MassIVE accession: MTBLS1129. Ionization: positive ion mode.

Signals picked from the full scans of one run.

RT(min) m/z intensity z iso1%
7.15 634.332 4.3e3 1 37
7.15 193.116 4.1e3 - -
7.15 706.527 4.8e3 1 48
7.15 634.341 4.1e3 1 39
7.16 234.037 6.1e3 1 19
7.16 134.117 5.5e3 - -
7.16 261.127 5.2e3 - -
7.16 406.268 4.8e3 - -
7.17 507.272 1.6e4 - -
7.17 217.104 7.8e3 - -
7.18 530.347 9.5e3 - -
7.18 669.424 4.4e3 - -
7.20 325.202 6.7e3 - -
7.20 359.152 9.1e3 1 23
7.20 388.395 8.3e3 1 29
7.21 285.221 9.6e3 - -
7.21 524.252 7.7e3 - -
7.21 502.262 5.9e3 - -
7.21 523.247 5.3e3 - -
7.21 546.482 4.8e3 - -
7.21 506.296 4.6e3 - -
7.22 782.565 2.9e4 1 43
7.22 461.234 2.8e4 1 21
7.22 485.305 2.0e4 2 54
7.22 725.555 9.6e3 1 42
7.22 253.652 8.0e3 - -
7.22 450.329 5.6e3 - -
7.22 467.942 4.8e3 - -
7.22 835.656 4.2e3 1 63
7.22 522.250 1.9e4 1 26
7.22 445.268 1.7e4 1 23
7.22 808.583 1.2e4 1 46
7.22 312.325 1.1e4 1 21
7.22 448.317 1.0e4 - -
7.22 484.250 1.0e4 - -
7.22 810.595 9.0e3 1 43
7.22 534.302 8.0e3 1 37
7.22 392.292 6.6e3 1 24
7.22 261.646 6.3e3 - -
7.22 727.570 6.2e3 - -
7.22 488.535 5.9e3 - -
7.22 478.386 5.6e3 1 28
7.22 969.591 5.6e3 1 46
7.22 756.546 5.2e3 1 41
7.22 265.166 4.2e3 - -
7.22 282.143 4.2e3 - -
7.23 567.272 6.2e3 1 34
7.24 530.358 1.3e4 1 28
7.24 463.252 4.9e3 - -
7.24 444.438 6.8e3 1 28
7.25 482.422 2.9e4 1 27
7.25 401.264 2.0e4 1 21
7.25 379.283 2.0e4 1 24
7.25 511.394 8.1e3 - -
7.25 209.119 7.5e3 2 28
7.25 546.489 5.4e3 - -
7.25 621.438 9.6e3 - -
7.26 564.267 5.6e3 1 39
7.27 485.112 2.1e4 1 38
7.27 282.277 4.6e3 - -
7.27 752.530 4.4e3 - -
7.28 546.482 4.7e3 - -
7.28 317.177 1.2e4 1 18
7.28 335.148 7.0e3 1 31
7.29 548.295 1.5e4 1 23
7.29 234.037 6.2e3 - -
7.29 621.443 1.0e4 - -
7.29 340.392 8.0e3 - -
7.30 751.417 5.2e3 - -
7.31 493.334 2.0e4 - -
7.31 514.323 9.5e3 - -
7.32 514.329 9.4e3 - -
7.32 374.260 9.7e3 2 44
7.32 423.260 8.2e3 1 31
7.32 206.106 5.8e3 2 31
7.33 355.284 3.0e4 1 24
7.33 245.227 3.0e4 - -
7.33 384.385 1.2e4 1 29
7.33 319.194 9.0e3 1 18
7.33 189.131 8.4e3 2 32
7.33 456.226 7.7e3 1 21
7.33 393.234 5.7e3 - -
7.33 374.757 5.0e3 2 35
7.33 245.224 2.8e4 - -
7.34 427.287 1.5e4 - -
7.35 166.106 4.3e3 - -
7.35 808.574 5.2e3 - -
7.36 665.469 7.0e3 - -
7.36 311.256 4.1e3 - -
7.37 621.435 1.0e4 - -
7.37 443.252 5.6e3 - -
7.37 125.085 1.1e4 - -
7.37 217.104 9.5e3 - -
7.37 467.370 4.5e3 - -
7.37 383.202 4.3e3 - -
7.38 406.264 5.4e3 - -
7.38 437.192 5.4e3 1 30
7.39 261.130 6.9e3 - -
7.39 362.237 4.3e3 - -
7.40 337.103 5.6e3 - -
7.40 735.421 8.5e3 1 44
7.40 496.337 7.8e3 - -
7.41 735.415 8.4e3 1 44
7.41 215.092 6.1e3 - -
7.41 752.521 4.3e3 - -
7.42 538.384 8.4e3 1 29
7.42 554.478 5.6e3 1 39
7.43 149.081 6.0e3 - -
7.43 133.063 5.0e3 - -
7.46 385.167 2.7e4 - -
7.46 311.237 2.1e4 1 23
7.46 351.217 9.9e3 - -
7.46 387.163 9.7e3 1 25
7.46 373.210 2.7e4 1 21
7.46 435.179 6.9e3 1 29
7.46 518.358 5.4e3 1 28
7.46 293.226 5.1e3 - -
7.46 471.332 4.2e3 - -
7.46 460.270 4.1e3 - -
7.47 373.214 2.6e4 1 22
7.47 166.103 4.6e3 - -
7.47 280.095 4.1e3 - -
7.47 480.344 8.1e3 1 28
7.47 142.984 6.3e3 - -
7.48 383.278 4.6e3 - -
7.49 491.271 4.5e3 - -
7.49 428.335 7.1e3 1 28
7.50 125.085 1.2e4 - -
7.51 332.328 1.4e4 - -
7.51 241.883 9.6e3 - -
7.51 310.310 6.8e3 - -
7.51 77.037 6.8e3 - -
7.51 212.069 5.7e3 - -
7.51 256.263 1.4e4 - -
7.52 427.303 6.8e3 - -
7.52 381.298 5.6e3 - -
7.52 548.377 5.4e3 - -
7.53 311.151 1.3e4 1 27
7.53 403.283 6.1e3 - -
7.53 318.223 4.8e3 1 33
7.53 334.200 4.7e3 - -
7.53 293.176 4.4e3 - -
7.54 219.210 1.4e4 - -
7.54 352.177 1.3e4 1 24
7.54 378.298 9.3e3 1 20
7.54 484.438 7.3e3 - -
7.54 238.225 6.9e3 - -
7.54 334.207 5.4e3 - -
7.54 255.229 5.6e3 - -
7.54 182.961 4.6e3 - -
7.56 742.494 1.6e4 1 45
7.56 473.193 8.9e3 - -
7.56 633.519 5.7e3 1 38
7.56 719.696 4.8e3 - -
7.56 714.463 1.2e4 1 36
7.57 740.483 5.3e3 - -
7.57 588.450 4.4e3 1 32
7.57 741.404 4.2e3 - -
7.57 510.456 4.2e3 - -
7.57 234.037 8.6e3 - -
7.57 836.613 5.8e3 1 47
7.57 592.468 4.6e3 - -
7.57 510.449 4.2e3 - -
7.58 327.215 2.6e4 1 32
7.58 725.554 2.3e4 1 37
7.58 359.165 2.2e4 1 20
7.58 669.415 2.0e4 1 35
7.58 687.389 1.6e4 1 39
7.58 717.678 1.6e4 - -
7.58 675.432 1.5e4 1 40
7.58 207.136 1.3e4 1 13
7.58 417.198 1.2e4 1 21
7.58 411.181 9.4e3 1 26
7.58 365.176 8.7e3 - -
7.58 245.224 6.6e3 - -
7.58 203.179 6.3e3 - -
7.58 223.167 5.6e3 - -
7.58 443.249 5.2e3 - -
7.58 131.084 5.0e3 - -
7.58 209.152 4.7e3 - -
7.58 191.180 4.3e3 - -
7.58 105.069 4.1e3 - -
7.58 713.453 4.1e3 - -
7.58 786.599 2.9e4 1 37
7.58 235.169 2.4e4 1 18
7.58 118.064 2.3e4 - -
7.58 828.547 1.7e4 1 41
7.58 802.537 1.6e4 - -
7.58 259.166 1.5e4 1 19
7.58 727.570 1.4e4 - -
7.58 705.587 1.2e4 1 35
7.58 306.571 1.1e4 - -
7.58 768.581 1.0e4 1 31
7.58 835.663 9.1e3 - -
7.58 605.549 9.0e3 1 34
7.58 813.683 8.5e3 1 48
7.58 789.626 8.0e3 - -
7.58 850.550 7.4e3 1 41
7.58 603.534 7.0e3 1 37
7.58 485.187 7.0e3 1 28
7.58 128.061 6.0e3 - -
7.58 177.162 5.4e3 - -
7.58 135.116 5.4e3 - -
7.58 755.376 4.7e3 1 46
7.58 189.124 4.6e3 - -
7.58 739.385 4.5e3 - -
7.58 121.100 4.5e3 - -
7.58 577.518 4.4e3 1 49
7.58 171.116 4.3e3 - -
7.58 796.598 4.3e3 - -
7.59 788.612 2.0e4 - -
7.59 703.573 1.8e4 1 42
7.59 802.526 1.7e4 1 41
7.59 627.533 7.4e3 1 41
7.59 115.053 5.3e3 - -
7.59 249.185 5.1e3 - -
7.59 778.532 4.8e3 - -
7.59 834.603 4.1e3 - -
7.59 270.279 2.8e4 - -
7.59 480.345 1.9e4 1 22
7.60 450.292 6.6e3 - -
7.60 502.328 5.2e3 - -
7.60 481.345 4.6e3 - -
7.60 731.368 8.0e3 1 36
7.61 425.286 1.8e4 1 24
7.61 313.272 1.6e4 1 19
7.62 282.277 2.8e4 1 21
7.63 762.590 5.9e3 - -
7.63 472.356 5.5e3 - -
7.64 546.486 8.5e3 1 41
7.65 389.177 5.2e3 - -
7.65 166.105 5.1e3 - -
7.65 369.210 9.8e3 1 21
7.65 383.279 5.1e3 - -
7.66 247.167 4.1e3 - -
7.66 387.181 1.4e4 1 28
7.66 215.093 5.6e3 - -
7.66 400.303 4.5e3 - -
7.67 375.225 2.2e4 - -
7.68 360.218 5.1e3 - -
7.68 725.554 2.7e4 1 37
7.68 281.247 2.5e4 - -
7.68 828.547 2.3e4 1 42
7.68 319.194 2.2e4 1 17
7.68 727.569 1.8e4 1 35
7.68 850.553 1.3e4 1 36
7.68 768.582 1.2e4 1 33
7.68 393.200 1.1e4 1 19
7.68 803.527 9.9e3 - -
7.68 781.553 8.7e3 - -
7.68 836.610 6.9e3 1 45
7.68 639.392 6.8e3 1 43
7.68 582.369 6.5e3 - -
7.68 175.146 5.9e3 - -
7.68 357.140 5.7e3 - -
7.68 443.253 5.1e3 - -
7.68 445.334 4.9e3 - -
7.68 414.268 4.7e3 - -
7.68 161.132 4.7e3 - -
7.68 400.299 4.6e3 - -
7.68 876.566 4.5e3 - -
7.68 193.158 4.5e3 - -
7.68 796.600 4.4e3 - -
7.68 362.244 4.3e3 - -
7.68 189.163 4.2e3 - -
7.68 376.319 4.2e3 - -
7.68 614.454 4.1e3 - -
7.68 179.140 4.1e3 - -
7.69 325.211 3.0e4 1 17
7.69 335.164 1.8e4 1 19
7.69 778.534 1.8e4 1 35
7.69 835.663 1.1e4 - -
7.69 753.536 7.6e3 - -
7.69 854.566 7.6e3 - -
7.69 461.187 7.2e3 1 22
7.69 344.240 6.2e3 1 37
7.69 707.377 5.5e3 - -
7.69 834.591 5.4e3 - -
7.69 341.161 5.1e3 - -
7.69 766.567 4.9e3 - -
7.69 824.540 4.4e3 1 32
7.69 147.115 4.1e3 - -
7.69 758.557 6.0e3 - -
7.69 709.491 5.5e3 - -
7.69 465.235 4.8e3 - -
7.70 709.501 4.7e3 - -
7.70 713.443 5.4e3 - -
7.71 537.339 2.8e4 - -
7.71 339.288 2.6e4 1 19
7.71 357.299 1.2e4 1 26
7.71 265.250 1.1e4 - -
7.72 746.602 5.9e3 - -
7.72 429.296 1.1e4 1 26
7.72 407.313 8.6e3 1 26
7.73 353.264 1.0e4 - -
7.73 415.234 7.7e3 1 33
7.73 485.361 4.6e3 - -
7.74 734.568 1.2e4 1 37
7.74 762.590 6.3e3 - -
7.76 621.439 1.3e4 - -
7.76 627.528 5.2e3 - -
7.77 460.270 4.3e3 1 38
7.79 210.127 1.1e4 - -
7.79 111.091 5.2e3 - -
7.79 167.987 4.8e3 - -
7.79 384.308 4.3e3 - -
7.80 552.401 3.0e4 1 27
7.80 574.385 1.3e4 1 30
7.80 91.008 4.2e3 - -
7.81 234.040 1.2e4 - -
7.81 441.251 1.4e4 1 24
7.81 331.260 5.6e3 - -
7.81 375.229 4.9e3 - -
7.82 247.241 1.9e4 - -
7.82 104.106 8.4e3 - -
7.82 484.472 6.1e3 1 31
7.82 376.274 5.8e3 - -
7.82 375.223 5.5e3 - -
7.82 813.683 6.9e3 - -
7.82 362.238 5.7e3 - -
7.83 536.369 1.9e4 - -
7.83 558.353 8.6e3 - -
7.83 427.304 6.8e3 - -
7.83 218.148 4.2e3 - -
7.83 494.316 9.7e3 - -
7.84 600.399 5.0e3 - -
7.84 578.416 1.5e4 1 25
7.84 280.095 4.9e3 - -
7.84 289.250 4.7e3 - -
7.85 363.183 1.5e4 1 25
7.85 351.226 1.0e4 1 21
7.85 854.556 5.1e3 - -
7.85 726.515 4.6e3 - -
7.86 489.360 9.4e3 - -
7.86 400.304 5.0e3 1 24
7.87 371.100 8.3e3 1 38
7.87 355.069 7.7e3 1 33
7.87 111.020 4.8e3 - -
7.87 539.350 3.0e4 1 24
7.87 559.130 2.8e4 1 42
7.87 444.331 1.9e4 - -
7.87 99.512 1.4e4 - -
7.87 406.263 7.4e3 - -
7.88 98.960 2.0e4 - -
7.88 69.994 5.2e3 - -
7.88 91.504 1.8e4 - -
7.88 100.510 6.3e3 - -
7.89 100.956 7.4e3 - -
7.90 184.985 1.5e4 - -
7.90 215.089 4.6e3 - -
7.90 229.139 8.1e3 - -
7.90 145.953 4.8e3 - -
7.91 103.955 2.0e4 - -
7.91 261.130 9.5e3 - -
7.91 218.148 4.3e3 - -
7.91 361.234 2.0e4 - -
7.91 165.989 1.2e4 - -
7.92 516.387 7.4e3 1 37
7.92 186.979 6.2e3 - -
7.92 220.023 4.3e3 - -
7.93 229.142 8.6e3 - -
7.93 566.363 8.5e3 1 33
7.94 653.319 3.0e4 1 26
7.94 577.413 1.6e4 - -
7.94 143.958 1.1e4 - -
7.94 337.103 6.0e3 - -
7.94 428.334 1.1e4 - -
7.95 472.363 1.0e4 - -
7.95 667.560 8.1e3 - -
7.95 445.334 5.0e3 - -
7.95 247.163 4.8e3 - -
7.96 757.554 1.3e4 - -
7.96 471.330 4.6e3 - -
7.96 753.534 6.8e3 - -
7.96 623.310 5.4e3 1 29
7.96 604.440 4.5e3 - -
7.96 220.023 4.4e3 - -
7.97 118.121 1.1e4 - -
7.97 494.586 7.2e3 - -
7.98 538.331 2.7e4 1 24
7.98 473.296 5.3e3 - -
7.99 665.465 9.4e3 - -
7.99 236.070 5.6e3 - -
8.00 709.497 4.9e3 - -
8.00 333.276 1.7e4 1 21
8.01 125.984 2.8e4 - -
8.01 332.331 1.7e4 - -
8.01 256.262 1.2e4 - -
8.01 389.200 9.7e3 - -
8.01 241.882 9.6e3 - -
8.01 542.357 1.7e4 1 24
8.01 496.373 1.3e4 1 25
8.01 377.241 1.2e4 - -
8.01 521.376 1.1e4 1 21
8.01 564.344 4.6e3 - -
8.02 533.387 1.4e4 - -
8.02 422.301 1.2e4 1 21
8.02 518.359 7.2e3 - -
8.02 360.324 4.8e3 - -
8.02 189.112 4.8e3 - -
